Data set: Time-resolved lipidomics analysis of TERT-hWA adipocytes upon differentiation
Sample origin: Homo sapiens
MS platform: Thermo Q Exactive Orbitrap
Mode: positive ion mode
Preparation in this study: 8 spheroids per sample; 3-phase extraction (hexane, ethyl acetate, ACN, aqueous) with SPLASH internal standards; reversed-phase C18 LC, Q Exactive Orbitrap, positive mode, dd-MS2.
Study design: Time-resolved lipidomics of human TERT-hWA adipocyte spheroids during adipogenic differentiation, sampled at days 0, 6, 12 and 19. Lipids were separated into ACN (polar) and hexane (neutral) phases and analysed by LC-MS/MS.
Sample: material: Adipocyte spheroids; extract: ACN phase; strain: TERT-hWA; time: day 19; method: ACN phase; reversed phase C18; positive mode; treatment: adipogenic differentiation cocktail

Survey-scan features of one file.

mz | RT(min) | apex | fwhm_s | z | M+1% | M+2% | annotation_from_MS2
753.614 | 10.54 | 1.3e8 | 25 | 1 | 44 | 11 |
775.595 | 10.54 | 1.5e7 | 22 | 1 | 44 | 10 |
752.608 | 10.54 | 8.5e6 | 27 | - | - | - |
843.583 | 10.54 | 3.1e6 | 22 | 1 | 45 | 13 |
776.097 | 10.54 | 1.3e6 | 16 | 1 | 15 | - |
784.582 | 10.54 | 9.3e5 | 95 | 1 | 50 | - |
774.588 | 10.54 | 9.0e5 | 25 | - | - | - |
791.568 | 10.54 | 8.6e5 | 22 | 1 | 37 | 13 |
764.603 | 10.54 | 6.7e5 | 16 | 2 | 88 | - |
742.575 | 10.54 | 6.6e5 | 33 | 1 | 53 | - | PC O-34:3, C42H80NO7P [M+H]+
911.570 | 10.54 | 6.1e5 | 19 | 1 | 38 | 12 |
833.553 | 10.54 | 3.5e5 | 22 | 1 | 47 | 36 |
751.601 | 10.54 | 2.8e5 | 25 | - | - | - |
860.571 | 10.54 | 2.1e5 | 22 | 1 | 39 | - |
746.570 | 10.59 | 9.1e5 | 27 | 1 | 51 | 11 | C41H80NO8P [M+H]+
716.559 | 10.64 | 1.7e6 | 30 | 1 | 44 | - | PC O-32:2, C40H78NO7P [M+H]+
766.537 | 10.64 | 2.0e5 | 16 | - | - | - |
700.528 | 10.68 | 3.1e6 | 16 | 1 | 44 | 12 | C39H75NO7P+
711.567 | 10.68 | 1.9e6 | 16 | 1 | 39 | 10 |
722.510 | 10.68 | 5.1e5 | 16 | - | - | - | C39H74NNaO7P+
587.465 | 10.73 | 1.3e6 | 11 | 1 | 40 | - |
582.510 | 10.73 | 8.5e5 | 11 | 1 | 37 | - | DG 32:2, C35H64O5 [M+NH4]+
561.449 | 10.73 | 3.9e5 | 14 | 1 | 30 | - |
790.560 | 10.73 | 2.8e5 | 22 | - | - | - |
725.532 | 10.73 | 2.8e5 | 16 | - | - | - |
674.513 | 10.77 | 9.7e6 | 16 | 1 | 42 | 10 |
696.495 | 10.77 | 1.3e6 | 16 | 1 | 44 | 10 |
708.512 | 10.82 | 3.3e7 | 14 | 1 | 50 | 13 |
663.455 | 10.82 | 3.2e7 | 14 | 1 | 47 | 11 | Tris(2,4-di-tert-butylphenyl)phosphate, C42H63O4P [M+H]+
680.481 | 10.82 | 2.9e7 | 14 | 1 | 45 | 11 |
685.436 | 10.82 | 1.5e7 | 14 | 1 | 46 | 11 |
764.574 | 10.82 | 6.2e6 | 14 | 1 | 51 | 15 |
750.560 | 10.82 | 2.6e6 | 14 | 1 | 54 | 15 |
736.543 | 10.82 | 1.7e6 | 14 | 1 | 51 | 14 |
694.497 | 10.82 | 1.2e6 | 16 | 1 | 49 | - |
723.510 | 10.82 | 1.0e6 | 14 | - | - | - |
718.476 | 10.82 | 5.4e5 | 16 | 1 | 45 | - |
722.530 | 10.82 | 3.4e5 | 14 | - | - | - |
796.565 | 10.82 | 2.9e5 | 14 | 1 | 53 | - |
786.464 | 10.82 | 2.2e5 | 16 | 1 | 42 | - |
